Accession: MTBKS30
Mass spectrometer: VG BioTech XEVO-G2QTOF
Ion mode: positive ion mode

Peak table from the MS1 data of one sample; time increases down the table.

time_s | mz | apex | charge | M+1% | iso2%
318 | 109.101 | 1.8e2 | - | - | -
320 | 471.278 | 5.8e2 | - | - | -
320 | 1089.492 | 5.0e2 | - | - | -
320 | 552.244 | 1.7e2 | - | - | -
321 | 548.329 | 3.6e2 | - | - | -
321 | 569.252 | 3.5e2 | - | - | -
324 | 435.255 | 7.7e2 | 1 | 35 | -
324 | 533.233 | 7.6e2 | - | - | -
324 | 453.265 | 7.2e2 | - | - | -
324 | 1050.447 | 7.2e2 | - | - | -
324 | 1147.418 | 6.4e2 | 1 | 80 | -
324 | 1129.402 | 5.2e2 | - | - | -
324 | 1088.504 | 3.4e2 | - | - | -
324 | 171.098 | 3.0e2 | - | - | -
324 | 452.241 | 3.0e2 | - | - | -
324 | 511.172 | 1.9e2 | - | - | -
325 | 1071.494 | 8.8e2 | 1 | 103 | -
325 | 151.075 | 8.7e2 | - | - | -
325 | 107.085 | 8.3e2 | - | - | -
325 | 551.231 | 7.7e2 | - | - | -
325 | 409.167 | 6.4e2 | - | - | -
325 | 534.228 | 5.4e2 | - | - | -
325 | 379.120 | 4.3e2 | - | - | -
325 | 187.096 | 4.0e2 | - | - | -
325 | 1461.592 | 3.4e2 | 1 | 123 | -
325 | 391.163 | 2.8e2 | - | - | -
327 | 1119.548 | 8.6e2 | - | - | -
327 | 413.212 | 7.6e2 | - | - | -
327 | 1453.089 | 7.6e2 | 2 | 102 | -
327 | 1049.443 | 6.3e2 | - | - | -
327 | 125.060 | 5.6e2 | - | - | -
327 | 1024.517 | 5.6e2 | - | - | -
327 | 1494.068 | 4.8e2 | - | - | -
327 | 459.307 | 4.8e2 | - | - | -
327 | 1202.940 | 4.7e2 | - | - | -
327 | 1090.506 | 4.4e2 | - | - | -
327 | 751.298 | 4.2e2 | - | - | -
327 | 1183.951 | 3.7e2 | - | - | -
327 | 1444.576 | 3.5e2 | - | - | -
327 | 1050.431 | 3.1e2 | - | - | -
327 | 1113.000 | 2.7e2 | - | - | -
327 | 1154.460 | 2.6e2 | - | - | -
327 | 417.246 | 2.5e2 | - | - | -
327 | 1043.538 | 2.3e2 | - | - | -
327 | 305.252 | 2.2e2 | - | - | -
327 | 1107.495 | 2.0e2 | - | - | -
327 | 861.370 | 1.9e2 | - | - | -
327 | 1484.069 | 1.8e2 | - | - | -
327 | 395.116 | 1.8e2 | - | - | -
329 | 255.210 | 7.2e2 | - | - | -
329 | 126.099 | 6.6e2 | - | - | -
329 | 1161.975 | 6.4e2 | 2 | 137 | -
329 | 987.503 | 6.2e2 | - | - | -
329 | 935.399 | 5.0e2 | 1 | 31 | -
329 | 1105.453 | 4.3e2 | - | - | -
329 | 109.065 | 4.0e2 | - | - | -
329 | 413.205 | 4.0e2 | - | - | -
329 | 95.086 | 3.6e2 | - | - | -
329 | 1070.465 | 3.0e2 | - | - | -
329 | 892.331 | 2.1e2 | 1 | 54 | -
329 | 1170.476 | 2.1e2 | 1 | 103 | 46
331 | 1068.453 | 5.3e2 | - | - | -
331 | 215.179 | 3.9e2 | - | - | -
331 | 1144.468 | 3.8e2 | - | - | -
331 | 1492.583 | 3.2e2 | - | - | -
331 | 199.149 | 1.8e2 | - | - | -
331 | 1143.993 | 1.6e2 | - | - | -
331 | 628.265 | 1.4e2 | - | - | -
333 | 505.263 | 7.7e2 | - | - | -
333 | 1041.556 | 5.1e2 | - | - | -
333 | 682.252 | 4.4e2 | - | - | -
333 | 285.214 | 2.7e2 | - | - | -
333 | 159.119 | 2.4e2 | - | - | -
333 | 175.147 | 1.8e2 | - | - | -
333 | 861.866 | 1.5e2 | - | - | -
336 | 233.149 | 1.9e2 | - | - | -
336 | 465.228 | 1.8e2 | - | - | -
336 | 123.116 | 1.6e2 | - | - | -
339 | 149.132 | 8.4e2 | - | - | -
339 | 219.173 | 5.2e2 | - | - | -
339 | 173.132 | 2.5e2 | - | - | -
339 | 121.102 | 2.2e2 | - | - | -
339 | 135.080 | 1.6e2 | - | - | -
340 | 187.059 | 7.1e2 | - | - | -
340 | 391.122 | 6.5e2 | - | - | -
340 | 233.189 | 4.8e2 | - | - | -
340 | 109.029 | 4.3e2 | - | - | -
340 | 455.269 | 3.8e2 | - | - | -
340 | 444.319 | 3.7e2 | - | - | -
340 | 158.962 | 3.3e2 | - | - | -
340 | 110.020 | 2.7e2 | - | - | -
340 | 551.280 | 2.4e2 | - | - | -
340 | 153.128 | 2.0e2 | - | - | -
340 | 130.967 | 2.0e2 | - | - | -
340 | 235.204 | 2.0e2 | - | - | -
340 | 112.017 | 1.9e2 | - | - | -
340 | 143.105 | 1.3e2 | - | - | -
341 | 576.294 | 6.4e2 | - | - | -
341 | 535.248 | 6.0e2 | - | - | -
341 | 111.020 | 3.7e2 | - | - | -
